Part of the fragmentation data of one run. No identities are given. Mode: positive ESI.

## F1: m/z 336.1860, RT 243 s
318.212 [100]
112.114 [98]
122.098 [91]
319.246 [91]
120.080 [78]
319.209 [77]
139.079 [68]
123.081 [67]
290.220 [56]
177.103 [55]
319.105 [54]
190.124 [47]
235.127 [44]
135.084 [42]
178.129 [42]
124.115 [39]
149.101 [39]
108.086 [38]
255.142 [38]
279.140 [37]
195.072 [36]
137.107 [35]
101.062 [33]
124.083 [33]
237.157 [31]
240.176 [31]
96.085 [31]
223.146 [30]
278.179 [30]
204.140 [29]
249.140 [29]
235.138 [29]
115.085 [28]
93.073 [28]
230.189 [28]
138.092 [27]

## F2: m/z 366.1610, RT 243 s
348.182 [100]
348.223 [65]
105.035 [60]
96.047 [53]
173.126 [47]
123.086 [38]
226.143 [36]
279.155 [33]
349.210 [31]
178.120 [29]
120.082 [28]
366.162 [28]
112.113 [27]
126.055 [22]
101.066 [22]
208.133 [22]
144.064 [22]
267.126 [21]
331.204 [21]
114.059 [20]
140.069 [20]
173.135 [20]
265.150 [20]
265.137 [19]
223.094 [19]
208.146 [18]
160.114 [18]
171.120 [17]
223.107 [16]
349.172 [16]
303.112 [16]
254.138 [16]
167.071 [15]
250.150 [15]
178.128 [15]
159.114 [15]

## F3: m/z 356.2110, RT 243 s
112.113 [100]
104.107 [23]
356.208 [19]
123.079 [16]
338.230 [13]
338.205 [12]
102.059 [9]
161.089 [8]
120.082 [8]
113.059 [8]
116.071 [7]
135.085 [7]
218.139 [7]
184.080 [7]
93.071 [6]
121.103 [6]
183.093 [6]
220.131 [6]
230.136 [6]
192.149 [6]
127.083 [5]
96.051 [5]
252.172 [5]
275.115 [5]
105.070 [5]
132.090 [5]
147.120 [5]
158.094 [5]
120.064 [5]
265.104 [5]
70.065 [5]
108.085 [5]
256.094 [5]
151.085 [5]
123.120 [5]
267.109 [5]

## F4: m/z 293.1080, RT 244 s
112.112 [100]
258.189 [94]
123.082 [68]
275.178 [50]
276.199 [45]
138.095 [45]
112.119 [40]
165.094 [38]
135.076 [36]
137.106 [30]
181.095 [27]
154.094 [27]
248.203 [26]
149.101 [24]
235.105 [23]
165.106 [22]
275.236 [22]
275.135 [22]
248.168 [21]
230.154 [20]
149.110 [20]
230.191 [19]
121.099 [18]
123.104 [18]
122.096 [17]
134.099 [17]
149.093 [17]
109.064 [17]
206.159 [17]
115.059 [17]
235.181 [16]
176.101 [16]
121.094 [16]
235.090 [16]
236.108 [16]
111.081 [16]

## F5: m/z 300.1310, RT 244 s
211.138 [100]
254.155 [93]
212.143 [14]
255.163 [9]
282.155 [6]
123.083 [6]
218.123 [5]
112.118 [5]
255.151 [4]
100.037 [3]
112.113 [3]
162.090 [3]
158.123 [3]
201.103 [2]
176.107 [2]
224.146 [2]
164.113 [2]
146.095 [2]
283.143 [2]
145.111 [2]
240.194 [2]
282.190 [2]
174.131 [2]
247.128 [2]
211.100 [2]
283.184 [2]
227.138 [2]
126.098 [2]
171.073 [2]
215.132 [2]
115.090 [2]
237.082 [2]
140.073 [2]
200.092 [2]
257.056 [2]
139.084 [1]

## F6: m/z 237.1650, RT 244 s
137.107 [100]
155.116 [19]
95.060 [19]
108.086 [13]
138.114 [9]
141.091 [8]
97.066 [8]
123.088 [7]
191.161 [6]
177.099 [5]
105.069 [5]
77.041 [4]
131.086 [4]
109.077 [4]
154.981 [4]
148.115 [4]
159.109 [4]
95.087 [4]
219.153 [4]
219.192 [4]
149.117 [3]
93.071 [3]
120.082 [3]
122.091 [3]
121.085 [3]
122.097 [3]
99.047 [3]
163.136 [3]
123.079 [3]
161.107 [3]
155.037 [3]
119.085 [3]
107.080 [3]
120.090 [3]
146.101 [3]
149.104 [3]

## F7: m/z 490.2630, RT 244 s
490.263 [100]
429.157 [44]
472.265 [39]
123.084 [37]
429.171 [33]
112.109 [29]
103.044 [26]
177.093 [21]
134.118 [21]
431.160 [21]
95.090 [21]
300.336 [21]
347.123 [20]
263.138 [19]
256.106 [18]
216.117 [18]
160.083 [17]
473.265 [16]
191.099 [16]
341.067 [16]
455.258 [16]
358.192 [15]
431.138 [15]
412.256 [14]
116.071 [14]
416.255 [13]
351.135 [13]
187.117 [13]
266.170 [12]
361.147 [12]
384.189 [12]
350.210 [12]
231.930 [12]
318.189 [12]
356.181 [12]
340.097 [12]

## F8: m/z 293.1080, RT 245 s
112.111 [100]
112.119 [45]
276.193 [21]
165.096 [21]
123.080 [20]
258.189 [16]
123.087 [15]
248.205 [14]
235.097 [11]
235.195 [9]
121.102 [9]
105.071 [9]
121.091 [9]
109.070 [8]
235.178 [8]
149.105 [8]
211.145 [8]
119.085 [7]
160.121 [7]
109.077 [7]
119.094 [7]
191.132 [7]
211.133 [7]
122.100 [6]
275.185 [6]
247.188 [6]
165.087 [6]
212.134 [6]
107.085 [6]
108.082 [6]
177.122 [6]
97.075 [6]
188.153 [6]
147.086 [6]
275.126 [5]
150.093 [5]

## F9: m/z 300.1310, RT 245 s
254.154 [100]
211.137 [95]
158.119 [21]
112.110 [14]
212.139 [13]
240.191 [12]
83.088 [10]
255.161 [9]
121.089 [8]
119.086 [8]
112.121 [7]
218.116 [7]
182.119 [7]
172.119 [7]
81.039 [7]
255.149 [7]
139.078 [7]
107.052 [6]
146.098 [6]
123.118 [6]
173.110 [6]
140.105 [6]
248.305 [6]
159.102 [6]
132.079 [6]
243.140 [6]
95.088 [6]
159.116 [5]
134.096 [5]
202.120 [5]
154.126 [5]
144.079 [5]
149.083 [5]
282.184 [4]
219.112 [4]
165.099 [4]

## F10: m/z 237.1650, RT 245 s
137.108 [100]
95.060 [30]
155.117 [24]
122.099 [23]
191.164 [16]
138.111 [15]
219.185 [15]
97.065 [15]
119.088 [15]
123.072 [13]
117.071 [12]
133.088 [11]
99.042 [11]
123.091 [10]
122.087 [10]
109.075 [9]
237.165 [9]
141.090 [9]
111.089 [8]
131.073 [8]
155.072 [8]
99.047 [8]
110.100 [7]
149.099 [7]
149.108 [7]
148.112 [7]
130.078 [7]
136.111 [7]
148.106 [7]
223.100 [7]
95.087 [7]
149.123 [7]
150.105 [6]
112.096 [6]
151.105 [6]
86.062 [6]

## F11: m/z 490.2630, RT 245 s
490.264 [100]
263.136 [67]
429.193 [58]
473.269 [43]
177.128 [37]
472.242 [35]
229.156 [33]
472.206 [31]
344.158 [31]
189.104 [30]
230.085 [30]
473.298 [28]
201.109 [27]
145.074 [27]
179.120 [26]
112.113 [25]
127.898 [24]
201.124 [24]
442.301 [23]
185.106 [22]
429.163 [22]
131.084 [22]
244.039 [22]
472.333 [22]
136.082 [21]
119.088 [21]
401.206 [20]
128.073 [20]
218.160 [20]
402.230 [20]
205.120 [20]
234.149 [19]
264.166 [19]
445.234 [19]
455.263 [19]
250.172 [19]

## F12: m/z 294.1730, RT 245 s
112.113 [100]
123.084 [13]
165.091 [12]
123.076 [12]
83.084 [9]
113.119 [8]
213.127 [7]
182.098 [6]
276.195 [5]
259.194 [5]
135.084 [5]
183.103 [5]
95.084 [5]
121.100 [5]
125.059 [5]
151.081 [4]
258.186 [4]
109.076 [4]
55.058 [4]
165.099 [4]
135.078 [4]
147.082 [4]
248.207 [4]
109.086 [4]
122.095 [4]
248.195 [3]
105.070 [3]
258.160 [3]
115.064 [3]
249.200 [3]
236.174 [3]
253.153 [3]
167.119 [3]
148.110 [3]
91.051 [3]
194.117 [3]

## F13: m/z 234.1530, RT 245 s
121.089 [100]
176.143 [62]
134.096 [49]
135.103 [31]
134.103 [28]
95.061 [25]
176.152 [19]
123.090 [15]
160.110 [12]
216.174 [11]
136.077 [11]
162.100 [10]
135.086 [10]
153.100 [9]
135.110 [9]
148.110 [8]
146.099 [8]
130.072 [8]
130.063 [7]
120.076 [7]
159.104 [7]
108.079 [7]
144.084 [6]
153.029 [6]
177.140 [6]
122.097 [6]
161.123 [6]
107.058 [5]
91.052 [5]
206.185 [5]
152.102 [5]
190.157 [5]
147.111 [5]
137.102 [5]
177.153 [4]
153.107 [4]

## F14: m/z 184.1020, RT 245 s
85.029 [100]
167.072 [19]
141.069 [17]
169.075 [17]
154.070 [16]
128.068 [16]
169.096 [15]
84.044 [14]
155.086 [13]
143.071 [12]
142.076 [11]
156.079 [11]
129.070 [10]
168.080 [10]
84.050 [9]
128.060 [9]
152.065 [9]
142.093 [8]
102.063 [8]
157.101 [7]
184.100 [7]
170.082 [7]
144.081 [7]
102.055 [7]
144.065 [7]
130.067 [6]
140.046 [6]
100.112 [6]
91.052 [5]
107.087 [5]
115.055 [5]
156.098 [5]
158.092 [5]
157.068 [5]
130.082 [5]
142.082 [5]

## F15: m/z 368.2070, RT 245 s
112.110 [100]
112.117 [40]
350.230 [35]
340.215 [19]
195.104 [17]
310.202 [17]
225.120 [16]
245.226 [15]
166.127 [14]
137.093 [12]
227.125 [12]
351.244 [12]
128.070 [12]
193.092 [12]
285.166 [12]
123.075 [12]
197.137 [11]
332.221 [11]
197.121 [11]
135.080 [10]
237.169 [10]
173.135 [10]
351.223 [10]
286.164 [10]
95.087 [10]
311.170 [10]
228.106 [10]
284.137 [10]
307.182 [10]
133.102 [9]
350.249 [9]
351.272 [9]
181.091 [9]
158.103 [9]
107.086 [9]
321.179 [9]

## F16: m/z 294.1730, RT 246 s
112.112 [100]
123.081 [28]
113.119 [11]
276.204 [9]
249.201 [8]
83.086 [8]
194.122 [7]
213.127 [6]
277.193 [6]
277.207 [6]
121.103 [6]
93.075 [5]
119.084 [5]
258.185 [5]
165.086 [4]
153.100 [4]
167.121 [4]
183.102 [4]
131.087 [4]
125.067 [4]
248.203 [4]
248.171 [4]
113.063 [4]
147.084 [3]
136.110 [3]
134.095 [3]
165.095 [3]
95.086 [3]
126.095 [3]
234.161 [3]
96.087 [3]
120.082 [3]
176.103 [3]
203.147 [3]
162.091 [3]
109.080 [3]

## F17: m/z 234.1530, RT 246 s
134.097 [100]
176.143 [97]
121.086 [67]
121.093 [48]
135.093 [45]
123.093 [35]
95.059 [30]
135.105 [29]
120.079 [25]
146.095 [23]
205.176 [22]
160.116 [22]
121.098 [19]
153.108 [18]
106.065 [17]
122.095 [16]
147.078 [16]
105.070 [16]
108.080 [15]
135.079 [14]
136.077 [14]
91.057 [13]
177.141 [13]
152.107 [12]
136.088 [11]
94.067 [11]
130.062 [11]
147.087 [11]
174.130 [11]
216.110 [10]
135.115 [9]
141.076 [9]
161.126 [9]
144.090 [9]
157.100 [9]
206.116 [8]

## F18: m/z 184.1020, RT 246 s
85.030 [100]
144.083 [40]
85.025 [32]
168.083 [26]
156.086 [21]
143.073 [19]
169.074 [19]
84.041 [18]
129.071 [17]
84.050 [17]
155.066 [17]
155.075 [17]
141.072 [15]
167.071 [14]
102.059 [14]
83.084 [12]
169.083 [12]
155.087 [12]
167.087 [12]
57.036 [10]
91.060 [10]
130.071 [9]
130.065 [9]
168.073 [9]
182.094 [9]
154.077 [8]
130.056 [8]
154.067 [8]
156.075 [7]
128.057 [7]
117.052 [7]
169.065 [7]
127.059 [7]
106.063 [6]
128.069 [6]
166.060 [6]

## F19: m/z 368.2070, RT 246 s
112.111 [100]
350.243 [55]
123.079 [43]
112.116 [42]
351.228 [27]
350.212 [20]
164.117 [19]
351.184 [18]
109.106 [18]
277.201 [18]
116.069 [18]
119.091 [18]
168.141 [16]
160.116 [15]
236.173 [15]
310.163 [15]
149.096 [14]
189.148 [14]
113.112 [14]
104.107 [14]
100.119 [14]
222.092 [14]
170.120 [13]
114.053 [13]
164.108 [13]
239.129 [13]
311.141 [13]
139.079 [13]
172.113 [13]
113.103 [12]
165.094 [12]
340.233 [12]
204.077 [12]
157.131 [12]
242.118 [11]
324.192 [11]

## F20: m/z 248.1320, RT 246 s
120.081 [100]
124.113 [83]
166.125 [61]
112.111 [45]
148.117 [31]
112.118 [28]
137.087 [25]
202.159 [24]
107.087 [23]
103.055 [22]
120.089 [22]
146.093 [20]
122.102 [20]
83.084 [16]
167.112 [16]
134.098 [16]
124.121 [13]
162.094 [12]
150.095 [12]
204.173 [12]
148.123 [12]
152.106 [11]
206.189 [11]
160.110 [11]
121.082 [11]
175.135 [11]
132.082 [10]
107.081 [10]
159.107 [10]
135.097 [10]
131.083 [10]
108.080 [10]
131.048 [10]
130.058 [10]
121.090 [10]
188.142 [9]

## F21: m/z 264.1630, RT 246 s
122.097 [100]
165.104 [61]
182.117 [26]
109.076 [22]
137.109 [19]
164.107 [15]
123.099 [9]
107.085 [6]
83.083 [6]
123.086 [6]
183.123 [5]
125.094 [5]
183.113 [5]
182.129 [5]
151.126 [5]
109.066 [5]
124.077 [5]
137.117 [5]
204.175 [4]
162.099 [4]
119.088 [4]
134.095 [4]
83.088 [4]
218.124 [4]
175.101 [4]
130.087 [4]
160.112 [4]
95.059 [3]
264.160 [3]
111.047 [3]
188.148 [3]
105.069 [3]
107.078 [3]
219.167 [3]
120.085 [3]
121.087 [3]

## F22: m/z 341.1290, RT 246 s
197.080 [100]
112.112 [95]
253.143 [29]
121.102 [23]
259.200 [20]
235.132 [19]
160.117 [19]
113.115 [17]
139.079 [16]
123.080 [15]
151.109 [13]
227.131 [13]
113.065 [13]
137.096 [13]
258.194 [13]
277.156 [12]
83.087 [12]
241.139 [12]
113.123 [11]
112.076 [11]
114.058 [11]
109.071 [11]
139.040 [11]
156.139 [10]
323.232 [10]
259.168 [9]
130.087 [9]
97.065 [9]
174.141 [9]
109.100 [9]
194.149 [9]
107.083 [9]
254.225 [9]
298.174 [8]
149.106 [8]
175.084 [8]

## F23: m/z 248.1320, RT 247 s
120.082 [100]
124.112 [82]
112.112 [61]
166.122 [44]
103.054 [31]
202.157 [30]
121.087 [26]
91.056 [19]
150.092 [17]
172.111 [17]
105.074 [17]
166.092 [16]
83.086 [16]
91.061 [15]
148.076 [14]
131.047 [14]
160.117 [13]
132.083 [13]
107.095 [13]
107.050 [13]
149.073 [13]
112.121 [12]
122.100 [11]
107.084 [11]
121.070 [10]
137.089 [9]
134.100 [9]
230.154 [9]
131.074 [9]
131.055 [9]
186.135 [9]
166.083 [8]
135.079 [8]
157.116 [8]
230.166 [8]
118.066 [8]

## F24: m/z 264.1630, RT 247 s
122.097 [100]
165.101 [43]
182.117 [30]
137.109 [25]
109.076 [18]
165.111 [15]
107.073 [12]
183.114 [9]
123.102 [7]
247.184 [6]
164.104 [6]
107.086 [5]
183.126 [5]
136.083 [5]
124.076 [5]
105.071 [5]
123.085 [5]
204.170 [4]
83.061 [4]
247.175 [4]
95.060 [3]
246.187 [3]
204.180 [3]
131.084 [3]
151.124 [3]
166.166 [3]
205.167 [3]
190.092 [3]
121.089 [3]
145.104 [2]
264.167 [2]
151.094 [2]
159.116 [2]
83.089 [2]
108.077 [2]
121.034 [2]

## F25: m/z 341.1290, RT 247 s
197.078 [100]
112.114 [76]
306.214 [34]
253.135 [31]
295.151 [30]
253.146 [30]
112.108 [29]
324.218 [28]
135.081 [25]
323.207 [24]
323.241 [23]
113.116 [22]
144.073 [18]
175.109 [17]
139.033 [17]
123.081 [17]
161.095 [17]
285.232 [17]
194.117 [17]
305.146 [16]
235.144 [15]
235.131 [15]
195.103 [15]
159.094 [15]
283.153 [14]
141.094 [14]
323.156 [14]
169.089 [13]
109.068 [13]
138.128 [13]
251.165 [13]
188.086 [13]
188.115 [12]
259.195 [12]
137.110 [12]
121.104 [12]

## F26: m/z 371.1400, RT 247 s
203.053 [100]
112.112 [19]
107.089 [11]
201.038 [11]
133.105 [7]
135.084 [7]
270.167 [7]
354.223 [6]
188.112 [6]
175.111 [6]
242.155 [6]
311.146 [5]
191.101 [5]
204.070 [5]
251.161 [5]
123.086 [5]
325.199 [5]
353.245 [5]
329.188 [5]
91.059 [4]
147.115 [4]
330.145 [4]
158.095 [4]
284.078 [4]
135.077 [4]
354.262 [4]
215.146 [4]
114.055 [4]
138.135 [4]
191.119 [4]
144.068 [4]
164.104 [4]
240.161 [4]
310.228 [4]
353.225 [4]
172.105 [4]

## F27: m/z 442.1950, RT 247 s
184.074 [100]
104.107 [30]
424.220 [4]
86.098 [4]
425.220 [3]
112.112 [3]
342.185 [2]
424.204 [2]
159.121 [2]
424.266 [2]
351.169 [2]
344.175 [2]
185.075 [2]
125.006 [2]
125.000 [2]
217.105 [2]
261.162 [1]
426.191 [1]
163.018 [1]
144.069 [1]
213.167 [1]
185.084 [1]
114.063 [1]
383.207 [1]
150.095 [1]
125.103 [1]
424.309 [1]
205.118 [1]
119.090 [1]
311.125 [1]

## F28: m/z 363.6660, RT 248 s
201.099 [100]
203.085 [34]
180.140 [26]
91.055 [26]
105.070 [26]
112.110 [25]
346.199 [24]
133.108 [24]
204.143 [23]
162.097 [23]
119.054 [22]
346.217 [21]
133.101 [20]
136.082 [20]
224.168 [19]
146.059 [18]
160.112 [18]
347.196 [17]
136.074 [17]
282.163 [17]
118.070 [16]
186.056 [16]
163.111 [16]
135.065 [15]
146.065 [15]
109.102 [15]
320.175 [15]
119.087 [14]
318.210 [14]
147.097 [14]
328.218 [14]
164.111 [13]
134.064 [13]
135.075 [13]
175.123 [13]
319.205 [13]

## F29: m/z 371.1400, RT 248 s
203.052 [100]
107.084 [20]
112.114 [14]
123.088 [12]
135.086 [10]
354.222 [10]
123.081 [10]
201.039 [10]
104.113 [10]
201.046 [9]
144.065 [8]
218.123 [8]
354.207 [8]
335.214 [8]
93.069 [8]
109.109 [8]
112.077 [7]
97.107 [7]
354.249 [7]
175.111 [7]
95.087 [7]
116.110 [7]
280.165 [7]
114.056 [6]
121.099 [6]
326.183 [6]
192.139 [6]
147.118 [6]
312.191 [6]
162.125 [6]
137.107 [6]
270.168 [6]
114.095 [6]
123.125 [6]
184.118 [6]
254.156 [6]

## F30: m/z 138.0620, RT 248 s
94.067 [100]
95.078 [26]
95.071 [24]
108.080 [22]
108.086 [17]
123.069 [10]
67.054 [10]
80.049 [9]
77.040 [9]
91.060 [9]
93.069 [8]
96.080 [8]
110.098 [6]
80.055 [6]
88.040 [6]
122.060 [6]
109.090 [6]
79.057 [6]
80.064 [5]
95.047 [5]
77.045 [4]
122.075 [4]
96.091 [4]
122.065 [4]
104.052 [4]
136.081 [4]
96.076 [3]
109.097 [3]
110.090 [2]
110.103 [2]
122.097 [2]
123.049 [2]
123.080 [2]
92.054 [2]
93.077 [2]
111.080 [2]

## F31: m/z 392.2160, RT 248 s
392.220 [100]
233.169 [91]
374.259 [36]
374.242 [35]
112.111 [33]
123.081 [31]
356.224 [30]
374.223 [29]
375.204 [24]
115.075 [24]
375.260 [23]
375.240 [22]
234.111 [22]
247.180 [22]
112.119 [21]
332.237 [20]
251.145 [20]
374.207 [20]
310.213 [18]
374.182 [18]
160.081 [18]
375.225 [17]
168.142 [16]
332.200 [16]
292.152 [16]
97.067 [16]
320.187 [15]
358.255 [15]
234.149 [15]
260.127 [15]
225.164 [15]
175.112 [15]
162.124 [14]
204.141 [14]
334.205 [14]
266.147 [14]

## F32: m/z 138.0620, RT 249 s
94.064 [100]
94.071 [81]
95.074 [72]
91.057 [36]
108.084 [31]
95.066 [28]
80.051 [28]
77.044 [26]
93.079 [24]
122.064 [24]
77.039 [23]
113.041 [23]
94.077 [18]
82.067 [17]
120.082 [16]
92.054 [15]
91.051 [15]
93.070 [15]
92.048 [14]
96.076 [13]
109.091 [13]
123.074 [12]
96.081 [11]
110.095 [11]
107.056 [11]
55.937 [10]
120.076 [10]
56.966 [10]
113.035 [10]
81.059 [9]
108.076 [9]
123.061 [9]
111.027 [9]
80.057 [8]
93.060 [7]
80.067 [7]

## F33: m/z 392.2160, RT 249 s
233.164 [100]
374.228 [81]
392.216 [79]
375.232 [44]
234.167 [38]
162.092 [32]
375.199 [29]
233.179 [29]
111.078 [26]
333.143 [26]
112.113 [26]
120.080 [23]
252.173 [23]
357.230 [22]
375.171 [21]
375.274 [21]
374.198 [20]
247.179 [20]
375.143 [19]
164.108 [18]
121.088 [18]
181.092 [17]
107.083 [16]
216.141 [16]
229.130 [16]
236.146 [16]
326.104 [15]
310.169 [15]
234.150 [15]
163.110 [15]
291.144 [15]
119.089 [15]
242.158 [14]
234.181 [14]
349.223 [14]
174.132 [14]

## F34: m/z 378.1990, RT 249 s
360.211 [100]
378.196 [100]
360.231 [82]
278.191 [74]
112.111 [64]
123.080 [57]
280.116 [56]
149.102 [55]
361.263 [53]
361.248 [53]
188.104 [52]
320.152 [52]
174.139 [51]
249.155 [50]
332.222 [48]
151.126 [47]
130.053 [47]
361.206 [45]
109.062 [45]
280.167 [44]
342.211 [43]
220.129 [42]
161.099 [42]
282.217 [41]
213.105 [41]
209.131 [40]
246.149 [38]
121.103 [37]
164.070 [37]
279.117 [36]
164.108 [35]
280.148 [34]
194.121 [34]
151.119 [34]
131.095 [32]
281.184 [32]

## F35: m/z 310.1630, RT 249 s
112.113 [100]
253.140 [49]
253.150 [15]
123.077 [9]
253.108 [8]
163.111 [6]
264.168 [6]
135.078 [5]
83.088 [5]
197.079 [5]
137.097 [4]
292.228 [4]
136.086 [4]
186.976 [4]
247.153 [4]
252.169 [4]
91.059 [4]
169.051 [4]
123.088 [4]
134.098 [4]
251.138 [4]
165.100 [4]
121.103 [4]
211.145 [3]
139.081 [3]
205.162 [3]
176.111 [3]
105.074 [3]
153.089 [3]
225.164 [3]
115.073 [3]
179.131 [3]
240.116 [3]
293.129 [3]
254.149 [3]
81.070 [3]

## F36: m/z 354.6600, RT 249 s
112.113 [100]
123.081 [18]
337.219 [14]
181.144 [10]
336.207 [8]
337.161 [8]
338.235 [8]
279.127 [7]
151.079 [7]
104.108 [7]
119.084 [7]
268.132 [7]
114.095 [7]
119.050 [6]
197.084 [6]
309.093 [6]
253.152 [6]
225.111 [6]
134.103 [6]
121.105 [6]
211.115 [6]
135.076 [6]
207.095 [6]
296.188 [6]
109.102 [5]
253.142 [5]
293.178 [5]
337.257 [5]
221.140 [5]
159.106 [5]
297.176 [5]
144.095 [5]
105.073 [5]
109.062 [5]
97.101 [5]
147.041 [5]

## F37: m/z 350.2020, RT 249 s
112.112 [100]
120.085 [98]
218.130 [69]
332.202 [62]
222.153 [57]
332.215 [54]
333.215 [53]
123.079 [50]
109.065 [50]
251.101 [50]
332.229 [49]
123.095 [44]
185.101 [42]
174.095 [42]
113.064 [40]
333.228 [40]
251.138 [38]
309.135 [38]
97.067 [37]
203.137 [37]
133.068 [36]
164.104 [36]
136.080 [35]
187.117 [34]
234.152 [34]
242.134 [33]
137.101 [33]
135.093 [33]
135.081 [33]
166.125 [32]
289.145 [32]
181.086 [32]
151.094 [32]
137.064 [29]
147.080 [29]
107.093 [29]

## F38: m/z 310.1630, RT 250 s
112.112 [100]
253.143 [64]
123.079 [14]
123.089 [12]
292.229 [9]
113.114 [9]
192.142 [8]
205.170 [7]
210.136 [6]
253.108 [6]
147.079 [6]
175.102 [6]
119.086 [5]
252.199 [5]
107.087 [5]
210.152 [5]
108.093 [5]
310.162 [5]
122.096 [5]
197.078 [5]
181.091 [5]
249.206 [5]
83.086 [5]
135.080 [4]
293.209 [4]
139.072 [4]
136.078 [4]
154.130 [4]
244.153 [4]
95.050 [4]
292.207 [4]
110.062 [4]
150.097 [3]
205.090 [3]
99.076 [3]
183.109 [3]

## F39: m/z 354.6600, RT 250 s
112.110 [100]
112.116 [40]
338.231 [31]
253.140 [30]
178.132 [26]
123.080 [25]
175.111 [25]
136.075 [23]
297.163 [23]
85.070 [21]
139.075 [21]
197.082 [21]
100.114 [20]
149.102 [20]
267.146 [20]
223.135 [19]
224.100 [19]
337.209 [19]
95.088 [18]
116.039 [18]
211.051 [18]
197.122 [17]
114.095 [17]
150.100 [17]
113.114 [16]
229.141 [16]
111.080 [16]
273.104 [16]
195.114 [16]
298.144 [16]
244.124 [16]
125.097 [15]
220.161 [15]
297.129 [15]
108.080 [15]
201.125 [15]

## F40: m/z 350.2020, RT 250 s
112.112 [100]
332.221 [99]
218.132 [82]
120.082 [72]
123.084 [61]
304.227 [41]
293.135 [40]
263.125 [37]
162.097 [36]
332.200 [36]
122.096 [31]
260.105 [31]
120.090 [31]
332.187 [30]
109.067 [29]
223.108 [29]
164.107 [28]
226.144 [27]
314.214 [27]
192.104 [26]
111.078 [26]
180.139 [26]
157.101 [25]
142.084 [25]
124.119 [24]
178.130 [24]
236.166 [23]
261.181 [23]
99.085 [23]
333.184 [23]
305.232 [23]
124.087 [22]
184.136 [22]
159.120 [21]
105.070 [21]
265.188 [21]

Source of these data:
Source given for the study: cover crops
Preparation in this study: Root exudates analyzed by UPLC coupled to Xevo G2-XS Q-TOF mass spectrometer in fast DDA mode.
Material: root exudate
Project: CoverCrop RootExudates LCMS/MS DDA
